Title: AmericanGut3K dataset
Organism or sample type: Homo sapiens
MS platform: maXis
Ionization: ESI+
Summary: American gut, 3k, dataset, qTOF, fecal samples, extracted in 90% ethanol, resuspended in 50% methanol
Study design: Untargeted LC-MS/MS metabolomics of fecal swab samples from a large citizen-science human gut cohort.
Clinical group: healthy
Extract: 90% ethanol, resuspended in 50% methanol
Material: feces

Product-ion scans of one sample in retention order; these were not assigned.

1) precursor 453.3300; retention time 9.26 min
VERY STRONG (>60%): 187.038 453.331. MEDIUM (5-25%): 79.055 133.078 157.064 157.115 201.059 219.167 224.205 239.169 325.310 338.351 367.361 408.415 411.277 435.361 451.205 451.390.

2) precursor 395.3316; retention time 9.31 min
VERY STRONG (>60%): 395.333. STRONG (25-60%): 393.209. MEDIUM (5-25%): 93.068 161.095 169.040 219.203 229.036 241.192 271.204 284.783 307.237 377.182 377.283 379.291. WEAK (<5%): 107.049 173.124 253.189 353.227.

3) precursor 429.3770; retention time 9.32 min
VERY STRONG (>60%): 429.371. STRONG (25-60%): 165.092. MEDIUM (5-25%): 151.074 163.111 167.070 177.092 191.107 203.103 275.202 427.299 427.353. WEAK (<5%): 135.116 166.095 172.121 203.144 221.117 289.229 317.242.

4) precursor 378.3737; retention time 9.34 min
VERY STRONG (>60%): 378.372. MEDIUM (5-25%): 139.090 161.136 166.071 227.200 241.040 250.256 303.086 329.842 376.198 376.324.

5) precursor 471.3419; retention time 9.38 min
VERY STRONG (>60%): 471.335. MEDIUM (5-25%): 89.062 133.021 213.166 253.221 368.379 395.250 431.341 451.023 451.410 453.391 464.222 468.524 469.207 469.365. WEAK (<5%): 85.103 155.003 468.308.

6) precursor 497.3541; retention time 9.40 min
VERY STRONG (>60%): 497.352. STRONG (25-60%): 133.023 187.034. MEDIUM (5-25%): 87.045 98.987 118.997 133.005 135.121 270.321 377.151 435.364 453.347 482.318 494.103 494.226 494.556 495.271 495.573.

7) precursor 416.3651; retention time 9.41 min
VERY STRONG (>60%): 151.075 416.368. MEDIUM (5-25%): 150.066 152.077 177.087 191.105 205.121. WEAK (<5%): 138.068 149.093 150.094 161.102 163.115 169.200 173.099 178.096 206.125 254.822 414.406.

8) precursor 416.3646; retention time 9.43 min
VERY STRONG (>60%): 151.076 416.365. MEDIUM (5-25%): 123.078 150.068 152.078 191.106 205.122. WEAK (<5%): 122.070 163.076 164.081 177.088 187.113 192.108 219.137.

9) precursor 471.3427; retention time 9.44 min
VERY STRONG (>60%): 471.339. WEAK (<5%): 87.042 104.992 105.996 119.010 135.094 163.056 165.089 169.193 227.130 265.284 316.233 316.258 411.315 428.390 429.289 457.300 469.263.

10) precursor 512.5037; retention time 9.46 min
VERY STRONG (>60%): 494.492 512.507. STRONG (25-60%): 252.272 270.284 495.488. MEDIUM (5-25%): 89.054 99.079 133.083 157.121 195.123 242.246 243.251 247.250 253.271 284.288 288.293 339.283 476.487.

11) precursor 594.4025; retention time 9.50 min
VERY STRONG (>60%): 594.404. STRONG (25-60%): 592.435. MEDIUM (5-25%): 85.100 87.045 145.085 201.132 226.220 255.229 283.266 339.286 351.213 359.030 428.367 509.278 591.415 591.460 591.930 592.364.

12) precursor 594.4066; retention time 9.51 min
VERY STRONG (>60%): 594.404. STRONG (25-60%): 592.439. MEDIUM (5-25%): 227.201 310.313 327.334. WEAK (<5%): 118.093 133.083 137.104 203.106 283.261 308.295 314.280 355.256 415.333 578.511 591.343 591.395 591.495.

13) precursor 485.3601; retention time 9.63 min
VERY STRONG (>60%): 485.357. STRONG (25-60%): 133.023. MEDIUM (5-25%): 229.234 269.266 385.282 397.311 442.424 483.374. WEAK (<5%): 190.932 227.197 247.090 288.251 301.190 311.162 427.317 465.237 470.171 483.414.

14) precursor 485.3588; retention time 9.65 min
VERY STRONG (>60%): 485.357. STRONG (25-60%): 133.023. MEDIUM (5-25%): 133.079 226.213 282.281 339.335 397.234 397.300. WEAK (<5%): 213.160 226.182 253.139 259.128 304.271 397.329 426.365 479.491 482.422 483.377.

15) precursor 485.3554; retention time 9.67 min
VERY STRONG (>60%): 485.360. MEDIUM (5-25%): 119.008 483.379. WEAK (<5%): 128.065 134.031 144.078 167.146 172.108 283.177 330.312 411.316 412.317 416.387 465.232 482.271 482.345 482.398 483.203.

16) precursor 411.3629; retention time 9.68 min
VERY STRONG (>60%): 411.365. MEDIUM (5-25%): 83.083 97.100 109.064 137.096 159.073 165.088 189.124 201.187 231.141 276.279 284.300 285.240 315.268 409.235 409.283.

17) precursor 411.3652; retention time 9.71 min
VERY STRONG (>60%): 411.360. STRONG (25-60%): 83.087. MEDIUM (5-25%): 97.065 97.104 109.067 391.336 409.218 409.411. WEAK (<5%): 81.071 109.099 135.112 148.119 189.131 234.184 263.039 349.198 391.197 409.380.

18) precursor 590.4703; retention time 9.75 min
VERY STRONG (>60%): 590.473. STRONG (25-60%): 587.412 587.541 588.389 588.572. MEDIUM (5-25%): 199.170 223.201 225.181 498.289 529.363 529.403 543.349 572.513 587.457 588.077 588.488 588.541 588.915.

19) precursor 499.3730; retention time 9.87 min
VERY STRONG (>60%): 499.373. MEDIUM (5-25%): 87.046 93.051 120.087 123.115 133.020 147.042 227.139 344.236 389.710 391.311 411.328 418.842 455.226 467.246 496.465 497.341 497.382.

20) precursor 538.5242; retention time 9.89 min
VERY STRONG (>60%): 264.267. STRONG (25-60%): 265.273 282.279 520.510 521.508 538.524. MEDIUM (5-25%): 105.074 124.119 252.267 268.264 270.284 281.050 283.284 285.313 429.262 499.377 502.503 522.508.

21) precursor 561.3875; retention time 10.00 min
VERY STRONG (>60%): 559.386. STRONG (25-60%): 195.041 559.515 561.383. MEDIUM (5-25%): 93.068 138.908 264.273 283.268 297.238 385.203 420.505 437.203 457.281 481.404 515.324 518.978 521.248 558.453.

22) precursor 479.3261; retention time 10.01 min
VERY STRONG (>60%): 479.324. STRONG (25-60%): 98.984. MEDIUM (5-25%): 124.938 305.199 311.140 445.250 477.269. WEAK (<5%): 229.000 413.995 476.297 477.309 477.418.

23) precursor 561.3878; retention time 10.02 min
VERY STRONG (>60%): 559.386 561.392. STRONG (25-60%): 195.038. MEDIUM (5-25%): 87.047 142.160 147.119 213.093 264.268 281.295 457.273 515.320 516.322 519.272 558.250 558.415 559.305 559.444 559.526.

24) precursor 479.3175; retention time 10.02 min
VERY STRONG (>60%): 479.322. STRONG (25-60%): 98.986. MEDIUM (5-25%): 89.057 184.889 189.132 210.044 267.170 283.182 311.136 314.274 417.204 435.362 459.475 473.972. WEAK (<5%): 386.808 432.356.

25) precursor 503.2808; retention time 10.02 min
VERY STRONG (>60%): 503.285. MEDIUM (5-25%): 158.963 183.141 205.038 206.145 233.189 305.252 389.252 399.233 457.286 459.099 500.483 501.314. WEAK (<5%): 277.252 296.293 332.261 387.253 466.757.

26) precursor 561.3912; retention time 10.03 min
VERY STRONG (>60%): 559.381 561.389. STRONG (25-60%): 195.039 559.521. MEDIUM (5-25%): 87.044 196.041 310.324 401.223 517.341 519.265 546.514. WEAK (<5%): 156.947 265.248 515.305 521.089 521.269 540.455 558.372.

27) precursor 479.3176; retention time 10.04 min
VERY STRONG (>60%): 479.322. MEDIUM (5-25%): 98.984 124.938 172.118 220.992 221.145 267.155 309.254 311.134 312.301 381.432 420.235 433.358 436.991 471.457 476.291.

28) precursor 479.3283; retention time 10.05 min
VERY STRONG (>60%): 98.984. STRONG (25-60%): 311.136. MEDIUM (5-25%): 116.053 142.948 151.073 219.175 226.947 227.201 269.117 369.086 407.190 433.178 436.350 461.005 463.401 476.336 477.059 477.227.

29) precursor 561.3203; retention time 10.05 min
VERY STRONG (>60%): 559.379 561.324. MEDIUM (5-25%): 124.089 158.960 195.038 282.277 310.310 408.979 457.299 515.310 519.260 522.276 558.279 559.179 559.522. WEAK (<5%): 90.977 125.093 470.298.

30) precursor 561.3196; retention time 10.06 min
VERY STRONG (>60%): 559.380 561.325. MEDIUM (5-25%): 264.268 519.266 546.517 559.512. WEAK (<5%): 171.056 229.764 253.284 282.275 310.309 426.981 510.275 515.317 516.300 523.278 558.376 559.293.

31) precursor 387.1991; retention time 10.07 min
VERY STRONG (>60%): 387.200. STRONG (25-60%): 385.256. MEDIUM (5-25%): 300.156 314.731 341.143 341.186 359.888 385.292 385.421. WEAK (<5%): 241.077 271.139 283.146 343.197.

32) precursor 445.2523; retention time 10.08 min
VERY STRONG (>60%): 443.334. STRONG (25-60%): 139.077 341.201 399.237 443.299. MEDIUM (5-25%): 225.037 269.114 318.122 321.060 352.701 356.806 400.238 400.397 442.054 443.439.

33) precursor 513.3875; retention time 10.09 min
VERY STRONG (>60%): 513.394. MEDIUM (5-25%): 133.025 151.031 175.128 256.260 272.239 283.266 316.268 456.018 462.327 466.389 467.359 469.310 469.364 499.314 510.275 510.349 511.393.

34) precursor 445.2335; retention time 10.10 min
VERY STRONG (>60%): 443.333. STRONG (25-60%): 399.240 442.444 443.291. MEDIUM (5-25%): 111.115 177.106 189.092 283.980 341.198 385.198 387.184 400.248 401.248 406.815 415.268 423.076.

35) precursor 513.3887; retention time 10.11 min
VERY STRONG (>60%): 513.390. MEDIUM (5-25%): 85.101 90.063 147.039 177.112 183.063 274.280 283.170 283.272 290.979 469.320 484.771 510.408 511.391 511.510. WEAK (<5%): 404.493 509.375 510.558.

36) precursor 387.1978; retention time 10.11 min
VERY STRONG (>60%): 387.200. STRONG (25-60%): 385.252. MEDIUM (5-25%): 295.202 341.189 342.200 371.224 385.294. WEAK (<5%): 283.151 319.226 339.213 339.342 355.067.

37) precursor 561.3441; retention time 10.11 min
VERY STRONG (>60%): 559.384. MEDIUM (5-25%): 130.089 184.883 195.146 284.292 310.311 321.214 351.076 398.280 469.315 516.320 519.254 528.187 529.457 536.553 558.383 559.468 559.519.

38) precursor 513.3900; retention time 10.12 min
VERY STRONG (>60%): 513.388. MEDIUM (5-25%): 147.040. WEAK (<5%): 133.025 151.038 162.966 327.192 372.375 373.364 402.944 449.063 468.193 498.289 510.413 511.096 511.207 511.356 511.459 511.854.

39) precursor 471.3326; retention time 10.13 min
VERY STRONG (>60%): 471.333. MEDIUM (5-25%): 110.104 137.009 194.151 317.280 360.272 379.310 389.008 468.323 469.051 469.240. WEAK (<5%): 425.320.

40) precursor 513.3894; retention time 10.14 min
VERY STRONG (>60%): 513.391. MEDIUM (5-25%): 147.038. WEAK (<5%): 89.061 133.028 148.035 158.130 166.088 178.119 269.221 282.283 283.172 365.194 412.322 445.235 469.340 494.391 510.405 511.375.

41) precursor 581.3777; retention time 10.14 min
VERY STRONG (>60%): 513.385. STRONG (25-60%): 581.372. MEDIUM (5-25%): 81.031 133.088 150.133 155.915 198.986 244.162 280.206 282.258 296.305 300.292 447.332 513.432 515.310 537.143 578.490 579.364.

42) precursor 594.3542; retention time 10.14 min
VERY STRONG (>60%): 553.329. MEDIUM (5-25%): 165.090 204.987 206.989 295.149 308.301 309.335 311.301 451.258 475.232 554.331 555.327 591.283 591.326 591.413 592.348 592.445. WEAK (<5%): 450.138.

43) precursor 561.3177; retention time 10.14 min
VERY STRONG (>60%): 559.384 561.326. MEDIUM (5-25%): 116.989 228.203 237.225 264.131 351.075 390.977 515.315 519.256 558.304 558.459 559.517. WEAK (<5%): 183.057 310.309 327.342 350.354 505.314.

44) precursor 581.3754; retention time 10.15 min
VERY STRONG (>60%): 513.385. STRONG (25-60%): 514.388. MEDIUM (5-25%): 79.051 143.104 177.162 264.266 265.275 282.303 283.293 298.268 335.253 406.984 511.413 552.420 578.500 579.343 579.547 581.377.

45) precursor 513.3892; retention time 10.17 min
VERY STRONG (>60%): 513.387. MEDIUM (5-25%): 147.038 148.043. WEAK (<5%): 81.031 104.995 107.071 130.968 157.127 173.123 185.218 256.232 283.178 371.221 448.421 469.321 469.419 510.415 511.266.

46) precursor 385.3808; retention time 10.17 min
VERY STRONG (>60%): 95.086 385.383. STRONG (25-60%): 81.069 114.093 123.118 135.118 149.136 216.198 221.222 310.306 338.333 339.339 341.193 364.217 383.156 383.277 383.313 383.348.

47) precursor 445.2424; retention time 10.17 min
VERY STRONG (>60%): 445.239. STRONG (25-60%): 399.233. MEDIUM (5-25%): 121.099 134.880 203.105 208.109 351.306 442.442 443.299 443.331. WEAK (<5%): 340.239 442.322.

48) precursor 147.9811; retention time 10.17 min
VERY STRONG (>60%): 123.964. MEDIUM (5-25%): 133.960. WEAK (<5%): 124.966 147.981.

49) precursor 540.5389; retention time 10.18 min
VERY STRONG (>60%): 540.538. STRONG (25-60%): 522.523. MEDIUM (5-25%): 87.045 223.079 239.252 256.265 266.283 267.071 282.277 284.297 285.279 333.276 523.520 524.529 537.282 537.550 538.252 538.518.

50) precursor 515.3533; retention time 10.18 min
VERY STRONG (>60%): 513.385 515.354. MEDIUM (5-25%): 84.037 123.041 133.020 133.085 134.025 248.988 405.334 412.332 469.305 512.523. WEAK (<5%): 144.088 147.182 256.257 447.234 458.333 496.499.

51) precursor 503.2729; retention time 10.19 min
VERY STRONG (>60%): 101.022 381.225 399.230 415.233 432.289 483.778 501.304 501.377. STRONG (25-60%): 233.174 353.226 389.192 411.265 458.276 501.339.

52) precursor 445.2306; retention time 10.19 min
VERY STRONG (>60%): 443.297. STRONG (25-60%): 133.085 399.235 443.334. MEDIUM (5-25%): 162.091 208.113 227.199 284.156 305.244 333.076 400.244 401.247 423.979 442.390.

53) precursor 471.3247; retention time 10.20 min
VERY STRONG (>60%): 471.327. MEDIUM (5-25%): 85.102 159.120 301.164 316.922 337.168 341.105 407.307 409.722 443.326 455.291 466.335 468.527. WEAK (<5%): 239.241 317.299 468.988.

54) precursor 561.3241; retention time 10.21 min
VERY STRONG (>60%): 559.379 561.329. MEDIUM (5-25%): 133.084 145.083 353.089 487.477 513.266 515.317 515.371 516.329 517.329 519.262 559.483 559.519. WEAK (<5%): 258.097 449.899 497.938 558.575.

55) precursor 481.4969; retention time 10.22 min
VERY STRONG (>60%): 479.320. MEDIUM (5-25%): 75.098 85.100 97.100 100.990 111.117 132.986 135.119 155.177 179.179 212.238 295.116 297.255 373.393 381.321 463.474 479.182 481.495.

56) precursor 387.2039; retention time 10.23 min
VERY STRONG (>60%): 341.195 385.249. STRONG (25-60%): 87.044 299.161 331.277 371.232 385.146. MEDIUM (5-25%): 250.110 316.306 348.999 363.180 385.179 385.290.

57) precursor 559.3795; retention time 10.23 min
VERY STRONG (>60%): 559.380. MEDIUM (5-25%): 140.046 343.149 389.763 457.270 469.313 515.322 516.263 519.252 521.255 557.372 557.461. WEAK (<5%): 227.183 311.292 515.394 516.957 520.284 528.309.

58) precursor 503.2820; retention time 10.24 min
VERY STRONG (>60%): 503.282. MEDIUM (5-25%): 359.234 437.195 457.275 475.402 500.118 501.339. WEAK (<5%): 353.227 357.179 411.197 411.266 424.273 458.292 500.374.

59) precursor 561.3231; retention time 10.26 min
VERY STRONG (>60%): 559.378 561.330. MEDIUM (5-25%): 181.121 323.189 457.281 458.268 515.315 519.259 521.260 558.480 559.517. WEAK (<5%): 113.058 196.911 219.753 311.175 539.823 558.321 559.132.

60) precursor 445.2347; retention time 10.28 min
VERY STRONG (>60%): 445.239. STRONG (25-60%): 443.297. MEDIUM (5-25%): 147.117 153.074 165.091 217.119 338.938 375.054 399.234 401.222 442.184 443.172.

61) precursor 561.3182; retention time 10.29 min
VERY STRONG (>60%): 559.384 561.323. MEDIUM (5-25%): 515.319 519.262 558.407 559.516. WEAK (<5%): 133.109 200.155 248.900 257.163 310.309 413.311 415.209 457.279 488.410 513.340 516.315 558.505.

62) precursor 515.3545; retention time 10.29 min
VERY STRONG (>60%): 515.355. STRONG (25-60%): 513.388. MEDIUM (5-25%): 165.003 245.153 303.180 469.337 470.206 512.290. WEAK (<5%): 104.990 119.009 206.074 398.277 433.967 468.354 486.758 512.203 512.493.

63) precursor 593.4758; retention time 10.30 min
VERY STRONG (>60%): 593.471. MEDIUM (5-25%): 115.076 310.313 589.380 590.924 591.369. WEAK (<5%): 308.303 309.320 313.266 431.357 455.010 554.979 574.557 589.249 590.365 591.295 591.445 591.547.

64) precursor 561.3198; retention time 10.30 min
VERY STRONG (>60%): 559.381 561.326. MEDIUM (5-25%): 121.099 457.283 515.326 559.284 559.452 559.529. WEAK (<5%): 165.123 244.293 245.225 284.265 293.172 411.279 516.320 518.913 519.206 558.975.

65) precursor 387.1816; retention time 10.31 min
VERY STRONG (>60%): 385.252. STRONG (25-60%): 89.062 341.198. MEDIUM (5-25%): 224.909 272.121 339.834 342.197 368.395 382.222 384.274.

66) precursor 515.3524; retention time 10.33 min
VERY STRONG (>60%): 515.356. MEDIUM (5-25%): 256.205 469.321. WEAK (<5%): 140.141 176.958 177.113 257.266 319.086 319.820 454.673 469.289 474.998 496.391 500.456 513.133 513.375 513.506.

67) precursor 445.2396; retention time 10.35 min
VERY STRONG (>60%): 445.238. STRONG (25-60%): 443.326. MEDIUM (5-25%): 165.095 169.042 240.768 326.145 399.231 402.970 443.201 443.255. WEAK (<5%): 222.205 237.124 276.204 307.317 341.191 342.192 402.343 443.429.

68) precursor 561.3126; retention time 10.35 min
VERY STRONG (>60%): 559.378. STRONG (25-60%): 559.529. MEDIUM (5-25%): 101.097 203.118 221.219 241.066 396.188 415.228 484.735 515.317 519.261 558.492 559.240 559.298. WEAK (<5%): 145.054 265.253 282.201 433.370.

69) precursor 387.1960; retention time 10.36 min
VERY STRONG (>60%): 387.199. MEDIUM (5-25%): 274.257 283.141 304.110 341.200 351.199 385.250 385.319. WEAK (<5%): 316.298.

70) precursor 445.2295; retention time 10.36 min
VERY STRONG (>60%): 399.234 443.305. STRONG (25-60%): 189.164 342.181 390.702 422.064 442.439. MEDIUM (5-25%): 97.062 181.087 190.121 208.955 276.991 309.159 340.357 353.224 400.241 443.147 443.444.

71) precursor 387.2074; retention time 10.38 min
VERY STRONG (>60%): 341.197 385.217 385.253. STRONG (25-60%): 165.955 170.998 207.120 342.200.

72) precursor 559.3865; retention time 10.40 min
VERY STRONG (>60%): 559.386. MEDIUM (5-25%): 87.045 145.089 491.002 515.311 519.278 556.405 557.306 557.363. WEAK (<5%): 96.912 133.084 204.126 215.201 267.119 285.135 387.008 555.227 555.839.

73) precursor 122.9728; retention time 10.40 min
VERY STRONG (>60%): 80.937 98.950.

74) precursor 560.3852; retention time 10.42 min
VERY STRONG (>60%): 560.386. MEDIUM (5-25%): 84.040 87.043 133.091 140.063 158.963 184.069 373.169 380.994 518.342 519.263 521.264 522.265 541.400 557.439 558.320 558.411 558.761.
